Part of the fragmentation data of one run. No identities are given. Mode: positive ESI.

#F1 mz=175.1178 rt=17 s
major: m/z 175.1163
moderate: m/z 112.0755
minor: m/z 113.0671	114.1032	115.0857	116.0692	129.1001	130.0027	130.0975	131.0982	131.1209	134.0183	134.0834	151.9389	157.0072	158.0033	158.0898	159.0738	170.0080

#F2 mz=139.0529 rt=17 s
major: m/z 79.0204
moderate: m/z 80.9476	95.0596
minor: m/z 139.0542

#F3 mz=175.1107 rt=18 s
major: m/z 175.1133
moderate: m/z 112.0754	116.0688	159.0761
minor: m/z 111.0453	113.0776	114.0533	117.0386	121.0995	129.0163	129.0990	130.1025	133.0021	146.9972	157.0131	157.0986	158.0062	158.0439	158.0899	160.0791	165.0067

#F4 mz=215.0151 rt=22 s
major: m/z 215.0140
moderate: m/z 84.9586	165.0061	188.1468	192.9993	210.9886	211.0163
minor: m/z 131.9301	135.0332	147.9455	152.0478	161.9673	174.9998	179.1417	183.0124	185.9704	192.9570	193.0840	199.9868	211.9364

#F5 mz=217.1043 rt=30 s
major: m/z 217.1033
moderate: m/z 84.9566	102.0562	128.0682	174.9920	181.1219	193.0052
minor: m/z 148.9764	150.0132	165.0009	176.9509	200.0187	207.0508	210.9623	211.0160

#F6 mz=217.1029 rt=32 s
major: m/z 217.1031
moderate: m/z 86.0976
minor: m/z 125.9824	128.0665	151.9374	155.0565	159.0761	178.0809	183.0153	193.0049	198.1140	211.0171

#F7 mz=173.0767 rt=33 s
major: m/z 173.0788
moderate: m/z 84.9601	143.9960	150.0027
minor: m/z 86.0964	90.9021	125.9827	129.9902	131.0528	132.0010	132.1011	139.0035	150.0210	155.9666	156.9695	168.0264

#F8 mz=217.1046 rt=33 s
major: m/z 217.1041
moderate: m/z 148.9900	211.0197
minor: m/z 128.0704	132.0980	133.9253	162.0051	165.0085	187.0532	192.9911	213.9404

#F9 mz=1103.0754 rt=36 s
major: m/z 922.0090
moderate: m/z 182.0820	923.0135
minor: m/z 136.0805	201.0986	677.9761	789.9985	800.9359	1005.8685

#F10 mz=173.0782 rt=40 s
major: m/z 173.0772
moderate: m/z 109.0596	120.9818	150.0115
minor: m/z 77.0088	84.9596	90.9776	125.9875	133.9742	135.0094	140.0325	143.9924	149.9447	151.9326	155.9731	166.9917	167.9650

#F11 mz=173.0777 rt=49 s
major: m/z 84.9582	173.0793
moderate: m/z 125.9839	143.9950	162.0014
minor: m/z 85.9551	95.0162	112.9901	131.9485	132.0042	149.9396	150.9708	157.0357	167.9424

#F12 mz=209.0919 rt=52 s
major: m/z 94.0627	136.0744	192.0624	209.0896
moderate: m/z 86.0968	118.0681	120.0417	121.0456	126.9885	132.1040	133.0878	144.0009	146.0585	163.0177	163.0895	181.9750	184.9754	193.1103	197.9047	204.9720
minor: m/z 98.9995	186.9586

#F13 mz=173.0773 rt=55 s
major: m/z 84.9589	173.0762
moderate: m/z 103.9933	132.0449	141.0259	143.9953	162.0048	166.9839
minor: m/z 102.9703	125.9828	126.9827	131.9282	150.0102	155.0981

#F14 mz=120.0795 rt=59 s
major: m/z 120.0789
minor: m/z 84.9561	96.9951	98.0168	103.0534

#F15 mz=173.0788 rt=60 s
major: m/z 173.0770
moderate: m/z 84.9597	125.9858	151.0210
minor: m/z 102.9689	111.9850	115.0342	118.0624	126.0881	143.9905	148.9972	155.9716	166.9813

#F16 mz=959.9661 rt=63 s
major: m/z 959.9581
moderate: m/z 299.1039	439.9426	566.8708	620.7780	693.8894	922.0146	958.0087
minor: m/z 245.9380	260.8792	423.9353	433.3370	489.0673	507.9556	605.4406	725.7304	779.7062	795.8928	805.1206	807.8090	916.0147

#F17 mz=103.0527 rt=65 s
major: m/z 103.0540
moderate: m/z 78.9864	84.9601	85.9468	88.0229	97.0287

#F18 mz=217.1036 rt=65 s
major: m/z 217.1014
moderate: m/z 193.0153	211.0180
minor: m/z 126.0861	127.9915	146.9959	174.9860	200.0933	206.1223	213.0211	213.9522

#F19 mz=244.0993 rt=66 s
major: m/z 166.0860
moderate: m/z 120.0781	121.0817
minor: m/z 120.0603	127.0485	132.0681	149.0130	156.0988	165.1614	165.8011	176.0399	196.9166	197.0036	203.0607	204.9303	221.9006

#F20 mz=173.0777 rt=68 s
major: m/z 173.0767
moderate: m/z 84.9569	125.9829	135.0178	143.9947
minor: m/z 116.9836	121.0075	128.9154	133.9811	150.0132	162.0027

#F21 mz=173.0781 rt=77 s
major: m/z 173.0774
moderate: m/z 84.9565	111.9668	120.9826	125.9857	143.9948	167.9556
minor: m/z 84.9334	96.0426	100.9777	126.9824	132.0031	133.9664	134.9760	139.0703	140.9487	144.9621	150.0085	153.9358	161.9980	163.0042

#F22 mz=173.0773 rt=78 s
major: m/z 84.9567	173.0759
moderate: m/z 102.9682	125.9863	132.0062	138.9917	143.9915	161.0128	162.0342
minor: m/z 83.0849	102.9536	120.9827	149.9562	150.0081	154.9678	155.9681	162.0076	163.0099

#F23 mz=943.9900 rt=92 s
major: m/z 943.9929
moderate: m/z 182.0783	538.9427	771.6939
minor: m/z 534.3298	709.8784	733.2810	739.4028	842.7245	855.7573	922.0142	941.9614

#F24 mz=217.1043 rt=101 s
major: m/z 217.1023
moderate: m/z 172.1333	177.0021
minor: m/z 84.0813	131.9772	133.9318	171.9949	176.9315	180.0757	183.0196	188.9604	192.9965	194.9474	195.0101	199.0041	201.1417	203.0436	215.0076

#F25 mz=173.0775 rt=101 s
major: m/z 173.0783
moderate: m/z 88.0115	121.0117	131.0306	132.0012	150.0140
minor: m/z 109.1004	131.9285	131.9500	133.0057	149.0035	151.0191	151.9452	162.0146	167.9266

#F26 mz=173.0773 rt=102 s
major: m/z 173.0765
moderate: m/z 84.0785	139.0152	149.9416	150.0129	167.0121
minor: m/z 84.9597	125.9461	130.0875	131.0004	131.0819	131.9213	142.0897	155.9735	167.9528

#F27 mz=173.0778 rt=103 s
major: m/z 173.0767
moderate: m/z 150.0161	151.8558
minor: m/z 84.9593	90.9006	98.1038	102.9692	122.0172	125.9780	132.0052	142.9811	144.9827	149.9351	153.9671	162.0078

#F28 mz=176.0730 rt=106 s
major: m/z 176.0730
moderate: m/z 130.0697	159.0470
minor: m/z 77.0042	84.9606	87.0259	91.0524	112.0784	119.0455	125.0420	127.0793	136.0753	142.0803	142.9664	149.0162	153.9925	157.0146	158.9732	159.0112

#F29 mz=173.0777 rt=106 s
major: m/z 173.0777
moderate: m/z 84.9515	150.0109	155.9759
minor: m/z 90.9499	108.9130	130.9368	132.1738	139.0175	143.9983	155.1058	156.9597	167.0094	167.9736

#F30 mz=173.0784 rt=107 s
major: m/z 173.0796
moderate: m/z 122.0190	125.9875	155.9754
minor: m/z 88.0105	117.0125	131.8304	131.9198	135.0373	150.0173	153.9529	167.0117

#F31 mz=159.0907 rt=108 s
major: m/z 159.0887
moderate: m/z 97.9691	124.9999	130.0600	132.0757
minor: m/z 83.0464	97.0050	135.9456	136.9512	141.0933

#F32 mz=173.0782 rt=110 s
major: m/z 173.0786
minor: m/z 113.9625	125.9816	129.0095	132.0077	138.0247	138.8858	143.9972	148.9891	149.9384	150.0098	154.9673	155.0082	165.0213	167.0688	168.0151

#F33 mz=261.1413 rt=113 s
major: m/z 132.1007	261.1404
moderate: m/z 84.0425	130.0514	176.0203	198.1163	230.9319	256.0209
minor: m/z 85.1034	86.0952	105.0464	112.0869	144.0108	153.0017	201.0909	203.0894	205.0365	216.1164	244.1172

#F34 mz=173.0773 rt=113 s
major: m/z 173.0795
moderate: m/z 84.9604	131.0340	134.9810	138.9535	143.0487	150.0136
minor: m/z 111.0726	115.0778	146.0628	150.8999	151.9287	154.9502	155.8983	167.0078	169.8719

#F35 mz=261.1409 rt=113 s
major: m/z 86.0974	132.1051	244.1108
moderate: m/z 87.0983	123.0369	132.0783	135.8286	149.0109	161.0941	175.0747	183.0607	216.8918	217.1278	219.1196	222.0440	241.9234	243.1234	245.1120

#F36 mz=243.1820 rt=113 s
major: m/z 102.0914	243.1815
moderate: m/z 123.1182
minor: m/z 114.0584	123.1466	124.1158	131.9611	144.9909	162.9597	165.0524	166.0815	176.9414	193.1360	199.0920	200.9713	202.1044	205.0737	209.9423	214.9309	226.0361	233.0668	239.2246

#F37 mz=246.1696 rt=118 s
major: m/z 246.1666
moderate: m/z 85.0277	144.0545	147.0465	157.0761	162.0564	187.0955	216.0390	234.9585
minor: m/z 125.9618	149.9939	152.8814	201.1017	205.0076

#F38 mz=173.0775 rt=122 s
major: m/z 173.0797
moderate: m/z 89.9251	104.0077	122.0196	131.0078	132.0045	145.1017	150.0177	152.9577	171.0108

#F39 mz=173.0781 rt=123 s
major: m/z 173.0762
moderate: m/z 121.0014	131.0120	131.9309	132.0044	143.9966	149.9362	150.0150
minor: m/z 127.1115	133.9252	149.0190

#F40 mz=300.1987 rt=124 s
major: m/z 300.1985
moderate: m/z 193.1371
minor: m/z 81.0696	102.0904	103.0947	123.1142	128.1066	129.1016	143.0898	145.0496	159.0989	193.0793	202.1055	206.1465	216.1244	234.1460	241.1006	249.0246	266.2358	270.0050	270.1985	298.2142

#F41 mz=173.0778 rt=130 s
major: m/z 173.0782
moderate: m/z 132.0004	132.1001	150.0159
minor: m/z 81.0648	84.9588	88.0117	97.0587	104.9303	113.9874	131.0134	131.1682	131.9296	132.0289	132.8918	134.0148	140.0358	148.0221	149.9399	160.9997	162.0083	168.0998

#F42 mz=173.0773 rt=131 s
major: m/z 173.0771
moderate: m/z 81.0689	132.0031
minor: m/z 76.0399	84.9563	97.0645	104.0064	109.0911	128.1053	129.9562	131.0491	131.9315	133.9270	140.9957	143.9736	149.9384	150.0082	150.0650	161.0740	162.0059	168.0033	168.0265

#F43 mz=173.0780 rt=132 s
major: m/z 76.0367	150.0105	173.0785
moderate: m/z 89.9320	99.0790	122.0172	124.9903	128.9641	131.0218	147.9883	149.9471	151.9396	162.0622
minor: m/z 81.0629	84.9596	86.0922	97.0651	128.1061	132.0038	143.9534	148.9682	169.0025

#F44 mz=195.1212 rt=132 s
major: m/z 89.0587	135.0437	170.9693	195.1207
moderate: m/z 91.0520	109.0982	134.9396	167.0194	167.0431	168.9678	173.0189	183.9438	185.0347	186.9794	188.9165

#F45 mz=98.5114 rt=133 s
major: m/z 87.0034	96.0096
moderate: m/z 86.0043	95.0113

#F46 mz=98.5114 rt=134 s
major: m/z 87.0022	95.0103	96.0077
moderate: m/z 78.0003

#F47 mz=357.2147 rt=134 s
major: m/z 143.0936	250.1552	357.2130
moderate: m/z 99.0457	102.0919	123.1148	159.0662	202.1055	203.1168	216.1216	337.6971
minor: m/z 128.1074	143.0474	156.1008	163.0733	166.1598	188.0738	256.1244	266.2485	291.7012	309.0105	313.8884

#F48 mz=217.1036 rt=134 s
major: m/z 217.1045
minor: m/z 101.0673	133.9262	134.0603	140.9966	156.1009	167.0161	176.9856	177.0068	183.0090	192.9921	197.0118	210.9552

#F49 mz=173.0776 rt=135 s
major: m/z 173.0778
moderate: m/z 76.0382	122.0191	150.0124
minor: m/z 76.9263	99.0791	128.0969	130.0666	131.9290	132.0049	132.9599	133.0068	146.9875	149.9377	149.9872	155.9716	156.9574	167.0390

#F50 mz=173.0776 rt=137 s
major: m/z 173.0765
moderate: m/z 132.0044	150.0146	161.0523
minor: m/z 88.0008	90.9004	105.0319	108.9128	122.0113	133.9280	140.0354	143.9936	149.9378

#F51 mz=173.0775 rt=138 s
major: m/z 173.0775
moderate: m/z 132.0054	150.0116
minor: m/z 131.0274	131.9282	131.9476	140.9504	143.9700	143.9996	148.9760	149.9444	151.0167	155.1104	160.0624	167.9495	167.9663

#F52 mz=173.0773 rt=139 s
major: m/z 150.0134	173.0764
moderate: m/z 132.0037	151.9353
minor: m/z 86.0934	88.0166	99.0546	113.0606	116.0021	128.1110	147.0316	149.9400	154.0371	154.0885	158.0607	161.0383	162.0066	167.9577	167.9811

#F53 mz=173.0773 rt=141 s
major: m/z 173.0779
moderate: m/z 149.9416	150.0143
minor: m/z 98.9995	122.0188	131.9349	132.0045	132.9581	153.9594	167.9529

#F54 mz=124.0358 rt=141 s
major: m/z 79.0540	84.9396	97.9311	113.9621	120.9684	124.0385
moderate: m/z 117.9545	120.9822

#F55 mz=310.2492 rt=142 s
major: m/z 310.2484
moderate: m/z 97.0723	138.1025	198.1206
minor: m/z 109.0766	109.0997	111.0721	126.1025	154.9117	162.1034	168.0768	176.1097	177.0187	216.0380	218.0678	245.0751	274.0936	283.9846	288.0294	297.0320	302.0941	308.2711

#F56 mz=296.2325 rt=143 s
major: m/z 296.2325
moderate: m/z 124.0860	184.1063
minor: m/z 83.0589	95.0597	112.0896	114.0482	125.0884	163.0252	166.1008	167.0097	168.0842	185.1141	210.9873	214.1821	220.0263	229.9473	250.9538	251.9612	276.2451	278.0013	278.0863

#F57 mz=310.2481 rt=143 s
major: m/z 310.2482
moderate: m/z 97.0745	126.1021	138.1011	139.1064	198.1257
minor: m/z 96.0514	143.1171	147.1045	163.0064	184.1017	198.9763	199.1274	205.9031	208.0103	245.1534	255.0403	256.0786	265.0790	266.1887	288.0483	292.1068

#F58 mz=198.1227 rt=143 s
major: m/z 198.1227
moderate: m/z 97.0746	114.9508	124.9993	176.0094
minor: m/z 98.0810	126.1038	133.9621	138.1045	138.9340	155.9724	174.9608	174.9783	175.9726	176.1133	176.9825	178.9976	191.1054

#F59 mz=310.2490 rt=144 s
major: m/z 310.2498
moderate: m/z 109.0771	138.1011	198.1217	199.1369
minor: m/z 83.0478	127.0987	134.9558	143.0937	154.0424	195.1190	218.9783	231.0647	244.1355	246.9636	252.9337	256.0829	261.0989	274.0897	291.0743	295.0000	304.9424

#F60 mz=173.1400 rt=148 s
major: m/z 84.0797
moderate: m/z 84.0426	84.9610	87.0658	94.0758	116.1066	117.0759	126.0822	128.1104	130.0836	131.0864	131.9233	149.9416	150.0127	150.1388	151.9446	154.9493	161.0027	166.9550
minor: m/z 118.9986	150.1543

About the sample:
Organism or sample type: Mus musculus
Mass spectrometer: Bruker impact HD (Q-TOF)
Preparation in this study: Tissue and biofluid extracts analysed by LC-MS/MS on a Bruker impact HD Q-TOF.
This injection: time: embryonic day 17.5
Dataset: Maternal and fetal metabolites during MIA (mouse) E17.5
